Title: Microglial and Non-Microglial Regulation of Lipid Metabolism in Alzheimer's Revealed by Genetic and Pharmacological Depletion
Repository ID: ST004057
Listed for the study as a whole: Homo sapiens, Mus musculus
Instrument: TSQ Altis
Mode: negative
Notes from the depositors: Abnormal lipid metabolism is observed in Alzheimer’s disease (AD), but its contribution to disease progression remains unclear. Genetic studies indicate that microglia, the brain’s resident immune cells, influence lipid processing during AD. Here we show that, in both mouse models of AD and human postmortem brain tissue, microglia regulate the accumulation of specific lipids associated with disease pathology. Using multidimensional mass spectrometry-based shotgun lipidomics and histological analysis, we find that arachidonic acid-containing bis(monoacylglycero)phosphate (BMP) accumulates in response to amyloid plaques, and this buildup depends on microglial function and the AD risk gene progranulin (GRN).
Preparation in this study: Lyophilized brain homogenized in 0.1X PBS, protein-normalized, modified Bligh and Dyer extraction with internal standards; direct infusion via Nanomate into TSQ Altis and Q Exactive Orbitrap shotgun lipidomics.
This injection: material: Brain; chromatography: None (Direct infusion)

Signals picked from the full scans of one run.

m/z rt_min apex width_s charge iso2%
927.4 0.03 1.6e4 18 - -
973.8 0.03 6.4e3 3 - -
661.5 0.04 1.2e4 4 - -
757.0 0.05 2.4e4 6 - -
983.6 0.07 1.0e4 3 - -
638.1 0.07 9.0e3 14 - -
655.4 0.07 6.7e3 6 - -
878.2 0.08 1.1e5 2 - -
743.8 0.08 6.6e4 4 - -
631.7 0.08 1.0e4 3 - -
902.4 0.09 6.6e4 7 - -
855.5 0.09 5.1e4 5 - -
733.2 0.09 2.7e4 6 - -
947.3 0.09 2.0e4 7 - -
624.0 0.09 1.6e4 5 - -
691.9 0.09 1.4e4 4 - -
941.0 0.09 1.2e4 3 - -
648.5 0.09 1.1e4 4 - -
971.5 0.09 1.1e4 4 - -
656.1 0.09 1.1e4 8 - -
707.5 0.09 8.9e3 5 - -
950.0 0.09 8.9e3 8 - -
617.2 0.09 8.8e3 6 - -
644.1 0.09 8.7e3 5 - -
665.4 0.09 4.6e3 8 - -
713.4 0.11 2.4e4 6 - -
953.1 0.11 2.0e4 7 - -
933.1 0.11 1.6e4 10 - -
937.1 0.11 1.5e4 7 - -
627.2 0.11 1.2e4 9 - -
916.7 0.11 1.2e4 4 - -
608.3 0.11 1.1e4 4 - -
959.5 0.11 1.1e4 4 - -
649.4 0.11 1.0e4 14 - -
964.8 0.11 9.1e3 7 - -
705.0 0.11 8.2e3 6 - -
985.7 0.11 7.7e3 14 - -
990.2 0.12 8.4e3 7 - -
911.5 0.13 2.2e4 8 - -
629.5 0.13 2.1e4 4 - -
928.7 0.13 1.9e4 4 - -
919.7 0.13 1.4e4 7 - -
699.5 0.13 1.3e4 9 - -
663.7 0.13 9.8e3 10 - -
852.7 0.15 8.8e4 3 - -
783.2 0.15 7.0e4 8 - -
604.5 0.15 2.0e4 3 - -
938.2 0.15 1.8e4 13 - -
675.9 0.15 1.2e4 12 - -
625.5 0.15 9.9e3 8 - -
759.3 0.16 4.0e4 3 - -
935.4 0.16 1.4e4 6 - -
652.1 0.16 1.1e4 5 - -
994.3 0.16 9.8e3 7 - -
647.0 0.16 8.7e3 7 - -
614.1 0.16 8.0e3 6 - -
969.8 0.16 6.6e3 6 - -
645.0 0.17 9.2e3 9 - -
668.3 0.17 8.4e3 3 - -
971.9 0.17 7.4e3 5 - -
787.7 0.19 5.2e4 10 - -
829.5 0.19 2.8e4 11 - -
703.0 0.19 2.1e4 6 - -
949.5 0.19 2.1e4 7 - -
947.9 0.19 9.7e3 4 - -
922.1 0.20 2.6e4 5 - -
925.5 0.20 1.9e4 6 - -
977.6 0.20 8.7e3 6 - -
991.3 0.20 7.0e3 6 - -
882.7 0.21 5.1e4 10 - -
714.5 0.21 2.5e4 3 - -
741.5 0.21 2.2e4 6 - -
970.8 0.21 1.5e4 4 - -
951.4 0.21 1.4e4 17 - -
625.0 0.21 1.3e4 4 - -
980.4 0.21 1.2e4 5 - -
635.9 0.21 1.2e4 7 - -
968.8 0.21 1.2e4 6 - -
653.3 0.21 1.2e4 5 - -
975.4 0.21 9.1e3 21 - -
936.8 0.23 1.3e4 7 - -
641.2 0.23 1.1e4 9 - -
994.6 0.23 9.0e3 10 - -
610.0 0.23 7.5e3 5 - -
944.7 0.24 2.0e4 7 - -
917.9 0.24 1.6e4 6 - -
966.2 0.24 1.5e4 6 - -
982.2 0.24 1.3e4 6 - -
978.3 0.24 1.2e4 10 - -
992.9 0.24 9.4e3 18 - -
974.8 0.24 7.5e3 10 - -
639.2 0.24 6.5e3 4 - -
603.4 0.25 3.3e4 11 - -
695.8 0.25 2.5e4 14 - -
897.4 0.25 1.7e4 21 - -
965.6 0.25 1.6e4 6 - -
961.3 0.25 1.5e4 5 1 -
960.4 0.25 1.4e4 3 - -
661.9 0.25 1.4e4 9 - -
635.4 0.25 1.3e4 7 - -
656.1 0.25 1.2e4 8 - -
963.9 0.25 1.2e4 11 - -
615.6 0.25 1.2e4 2 - -
924.0 0.25 1.2e4 5 - -
667.3 0.25 1.1e4 6 - -
991.8 0.25 6.0e3 13 - -
916.1 0.27 1.9e4 10 - -
954.9 0.27 1.2e4 7 - -
937.4 0.27 1.0e4 3 - -
656.9 0.27 8.7e3 10 - -
671.7 0.27 6.0e3 6 - -
874.7 0.28 3.0e4 5 - -
829.2 0.28 2.7e4 5 - -
636.3 0.28 1.2e4 11 - -
802.2 0.29 3.6e4 6 - -
903.6 0.29 2.9e4 17 - -
933.5 0.29 2.4e4 5 - -
945.5 0.29 2.0e4 7 - -
663.3 0.29 9.3e3 14 - -
914.0 0.31 3.4e4 6 - -
919.7 0.31 3.3e4 15 - -
940.9 0.31 2.0e4 4 - -
948.1 0.31 2.0e4 6 1 -
928.3 0.31 1.7e4 14 - -
988.0 0.31 1.6e4 10 - -
972.5 0.31 1.5e4 12 - -
931.3 0.31 1.4e4 9 - -
971.5 0.31 1.3e4 6 - -
665.1 0.31 9.7e3 7 - -
927.1 0.31 8.7e3 6 - -
905.6 0.32 5.5e4 13 - -
921.0 0.32 3.2e4 8 - -
703.5 0.32 3.0e4 6 - -
706.6 0.32 2.4e4 5 1 -
924.5 0.32 2.2e4 6 - -
801.7 0.32 2.0e4 6 - -
656.7 0.32 2.0e4 12 - -
604.9 0.32 1.9e4 8 - -
603.7 0.32 1.8e4 11 - -
968.5 0.32 1.7e4 7 1 -
698.5 0.32 1.7e4 7 - -
980.7 0.32 1.4e4 6 - -
606.6 0.32 1.3e4 14 - -
697.6 0.32 1.1e4 6 - -
609.3 0.32 1.1e4 5 - -
640.4 0.32 1.1e4 7 - -
612.3 0.32 1.0e4 6 - -
633.8 0.32 1.0e4 8 - -
662.8 0.32 8.7e3 6 - -
638.2 0.32 8.5e3 5 - -
992.5 0.32 8.4e3 6 - -
937.1 0.32 8.4e3 3 - -
983.2 0.32 6.9e3 5 - -
618.3 0.33 4.9e4 6 - -
903.3 0.33 3.5e4 5 - -
621.5 0.33 3.4e4 23 - -
616.3 0.33 2.9e4 4 - -
632.5 0.33 2.7e4 5 - -
617.1 0.33 2.5e4 4 - -
948.4 0.33 2.4e4 10 - -
690.5 0.33 2.1e4 6 - -
938.0 0.33 1.8e4 3 - -
954.7 0.33 1.7e4 10 - -
651.7 0.33 1.6e4 7 - -
960.1 0.33 1.5e4 4 1 -
645.4 0.33 1.4e4 6 1 -
897.1 0.33 1.3e4 4 - -
664.4 0.33 1.3e4 6 - -
697.1 0.33 9.1e3 4 - -
610.2 0.33 8.4e3 6 - -
677.3 0.33 8.2e3 6 - -
877.7 0.35 5.6e4 14 - -
733.4 0.35 3.2e4 14 - -
900.6 0.35 2.8e4 7 - -
984.6 0.35 2.3e4 3 - -
994.5 0.35 1.9e4 6 1 -
982.6 0.35 1.4e4 4 - -
958.2 0.35 1.4e4 7 - -
636.6 0.35 1.3e4 7 - -
957.0 0.35 1.2e4 10 - -
666.2 0.35 1.2e4 7 - -
665.4 0.35 1.1e4 10 - -
989.6 0.35 1.1e4 5 1 -
941.4 0.35 7.7e3 6 - -
667.8 0.35 4.0e3 5 - -
741.4 0.36 4.0e4 6 - -
629.0 0.36 1.9e4 10 - -
650.9 0.36 1.7e4 9 - -
996.5 0.36 1.5e4 6 - -
942.9 0.36 1.3e4 5 - -
608.5 0.36 1.2e4 7 - -
669.4 0.36 1.1e4 5 - -
976.4 0.36 1.0e4 10 1 -
611.4 0.36 8.4e3 14 - -
624.4 0.37 2.4e4 8 1 -
685.3 0.37 2.4e4 10 - -
953.5 0.37 2.3e4 6 - -
654.4 0.37 2.0e4 17 - -
936.7 0.37 1.8e4 5 - -
978.8 0.37 8.4e3 18 - -
755.4 0.39 6.8e4 12 - -
947.5 0.39 1.9e4 15 - -
690.1 0.39 1.6e4 4 - -
966.3 0.39 1.4e4 5 1 -
640.4 0.39 1.3e4 6 - -
973.4 0.39 1.1e4 14 - -
648.1 0.39 1.1e4 14 - -
649.4 0.39 1.1e4 13 - -
994.0 0.39 1.0e4 9 - -
969.5 0.39 1.0e4 10 - -
922.6 0.40 2.9e4 12 - -
604.3 0.40 1.6e4 15 1 -
671.1 0.40 1.4e4 12 - -
668.6 0.40 1.4e4 6 - -
962.2 0.40 1.4e4 6 - -
970.5 0.40 1.3e4 4 - -
636.3 0.40 1.3e4 6 - -
959.3 0.40 1.2e4 11 - -
613.0 0.40 1.1e4 5 - -
940.1 0.40 9.6e3 8 - -
639.5 0.40 7.9e3 9 - -
611.8 0.40 5.6e3 6 - -
856.6 0.41 4.2e4 7 - -
915.6 0.41 2.6e4 13 - -
703.8 0.41 1.9e4 13 - -
913.4 0.41 1.8e4 7 - -
919.3 0.41 1.7e4 6 - -
656.2 0.41 1.2e4 3 - -
705.3 0.41 9.7e3 7 - -
853.7 0.43 6.0e4 12 - -
691.2 0.43 2.3e4 7 - -
609.3 0.43 1.1e4 5 - -
992.7 0.43 6.8e3 6 - -
623.5 0.44 2.6e4 10 - -
987.1 0.44 1.9e4 4 - -
924.9 0.44 1.8e4 6 - -
650.3 0.44 1.6e4 6 - -
956.4 0.44 1.5e4 3 - -
994.5 0.44 1.3e4 6 - -
946.0 0.44 1.2e4 8 - -
613.5 0.44 8.6e3 5 - -
620.4 0.45 9.2e4 27 - -
677.4 0.45 1.6e4 7 - -
949.8 0.45 1.5e4 6 - -
610.6 0.45 1.4e4 16 1 -
627.3 0.45 1.3e4 4 - -
991.4 0.45 1.2e4 8 - -
646.6 0.45 1.2e4 6 - -
875.6 0.47 3.1e4 7 - -
913.6 0.47 2.3e4 4 - -
997.5 0.47 9.3e3 8 - -
618.6 0.48 1.7e4 7 - -
968.6 0.48 1.3e4 18 - -
638.3 0.48 1.1e4 5 - -
979.9 0.48 1.0e4 4 - -
925.4 0.48 1.0e4 6 - -
975.5 0.48 9.2e3 3 - -
944.3 0.49 2.8e4 5 - -
757.9 0.49 2.7e4 11 - -
603.7 0.49 1.9e4 6 - -
604.7 0.49 1.4e4 8 - -
956.0 0.49 1.2e4 3 - -
828.6 0.51 5.4e4 10 - -
803.4 0.51 2.4e4 5 - -
662.4 0.51 1.8e4 4 - -
932.3 0.51 1.5e4 4 - -
652.9 0.51 1.5e4 5 - -
998.5 0.51 1.3e4 10 - -
668.2 0.51 1.2e4 10 - -
992.5 0.51 1.1e4 6 - -
635.9 0.51 1.0e4 5 - -
963.6 0.51 9.8e3 9 - -
959.8 0.51 8.2e3 7 - -
615.3 0.51 7.3e3 8 - -
714.3 0.52 4.9e4 13 - -
674.6 0.52 2.4e4 12 - -
930.4 0.52 2.4e4 10 - -
676.5 0.52 1.7e4 6 - -
637.1 0.52 1.1e4 3 - -
974.8 0.52 1.1e4 6 - -
691.9 0.52 9.2e3 5 - -
622.5 0.53 5.3e4 17 - -
759.5 0.53 2.7e4 5 - -
737.7 0.53 2.2e4 6 - -
962.2 0.53 1.2e4 3 - -
640.7 0.53 6.6e3 6 - -
977.9 0.53 6.5e3 2 - -
982.7 0.55 1.2e4 13 - -
960.4 0.55 1.2e4 14 - -
647.0 0.55 1.0e4 6 - -
914.4 0.56 3.1e4 10 - -
801.4 0.56 2.2e4 10 - -
969.7 0.56 1.1e4 5 - -
972.5 0.56 9.7e3 23 - -
829.6 0.57 2.5e4 19 - -
803.1 0.57 2.3e4 6 - -
895.7 0.57 2.2e4 8 - -
665.3 0.57 1.7e4 3 - -
627.3 0.57 1.4e4 8 - -
713.5 0.59 3.2e4 4 - -
927.3 0.59 1.8e4 10 - -
940.9 0.59 1.6e4 12 - -
641.2 0.59 1.3e4 6 - -
949.7 0.59 1.1e4 6 - -
900.4 0.60 3.4e4 12 - -
731.9 0.60 2.9e4 3 - -
705.3 0.60 2.9e4 5 - -
938.5 0.60 2.6e4 6 - -
698.4 0.60 2.4e4 16 - -
935.3 0.60 2.2e4 4 - -
642.5 0.60 1.7e4 7 - -
648.4 0.60 1.6e4 5 - -
954.3 0.60 1.6e4 12 - -
610.3 0.60 1.4e4 12 - -
612.9 0.60 9.5e3 10 - -
970.2 0.60 9.2e3 6 - -
667.0 0.60 8.7e3 7 - -
983.6 0.60 8.2e3 10 - -
800.4 0.61 5.9e4 10 - -
903.5 0.61 3.2e4 14 - -
785.5 0.61 2.8e4 24 - -
899.4 0.61 2.5e4 22 - -
734.0 0.61 2.5e4 11 - -
928.4 0.61 2.2e4 10 1 -
940.5 0.61 1.7e4 13 - -
697.3 0.61 1.6e4 4 - -
954.6 0.61 1.5e4 6 - -
957.4 0.61 1.3e4 4 - -
618.2 0.61 1.3e4 10 - -
636.4 0.61 1.3e4 9 - -
963.3 0.61 1.2e4 6 - -
666.0 0.61 1.1e4 7 - -
979.3 0.61 1.1e4 11 - -
635.2 0.61 1.0e4 9 - -
994.9 0.61 7.6e3 17 - -
815.6 0.63 3.5e4 6 - -
933.1 0.63 2.3e4 6 - -
661.1 0.63 2.2e4 7 - -
607.4 0.63 2.2e4 3 - -
706.4 0.63 2.1e4 11 1 -
950.5 0.63 1.8e4 7 - -
933.5 0.63 1.8e4 6 - -
671.3 0.63 1.8e4 14 - -
654.7 0.63 1.7e4 4 - -
614.3 0.63 1.7e4 11 - -
651.3 0.63 1.6e4 5 - -
987.7 0.63 1.6e4 9 - -
974.3 0.63 1.5e4 4 - -
653.1 0.63 1.5e4 8 - -
666.5 0.63 1.5e4 10 - -
980.7 0.63 1.4e4 9 - -
664.4 0.63 1.3e4 6 - -
641.5 0.63 1.2e4 6 - -
959.2 0.63 1.2e4 8 - -
667.6 0.63 1.0e4 6 - -
617.3 0.63 9.6e3 3 - -
661.7 0.63 8.9e3 5 - -
988.1 0.63 7.4e3 9 - -
999.6 0.63 5.7e3 8 - -
631.4 0.64 4.0e4 22 - -
734.6 0.64 4.0e4 18 1 -
916.5 0.64 2.7e4 15 - -
629.0 0.64 2.5e4 3 - -
685.4 0.64 2.0e4 6 - -
965.4 0.64 1.8e4 7 - -
956.9 0.64 1.5e4 6 - -
643.4 0.64 1.5e4 10 - -
947.1 0.64 1.4e4 6 - -
939.6 0.64 1.1e4 7 - -
610.8 0.64 9.8e3 6 - -
705.6 0.64 8.9e3 7 - -
697.8 0.64 8.0e3 6 - -
803.4 0.65 3.0e4 11 - -
634.5 0.65 2.2e4 6 - -
943.0 0.65 2.1e4 9 - -
646.3 0.65 1.9e4 6 - -
606.5 0.65 1.8e4 10 - -
633.4 0.65 1.6e4 6 - -
626.8 0.65 1.5e4 6 - -
625.3 0.65 1.5e4 15 - -
609.3 0.65 1.4e4 6 - -
638.5 0.65 1.3e4 3 - -
612.2 0.65 9.2e3 4 - -
637.4 0.65 7.7e3 7 - -
872.5 0.67 7.5e4 22 - -
867.4 0.67 5.6e4 9 - -
725.6 0.67 3.7e4 7 - -
623.5 0.67 2.2e4 10 - -
650.6 0.67 2.1e4 10 - -
930.4 0.67 2.0e4 9 - -
662.4 0.67 1.7e4 4 - -
922.7 0.67 1.4e4 6 - -
976.4 0.67 1.4e4 7 - -
713.6 0.67 1.3e4 9 - -
676.8 0.67 1.2e4 11 - -
981.0 0.67 6.2e3 4 - -
793.8 0.68 2.0e5 6 - -
946.5 0.68 2.8e4 11 - -
668.5 0.68 1.5e4 14 - -
649.4 0.68 1.2e4 10 - -
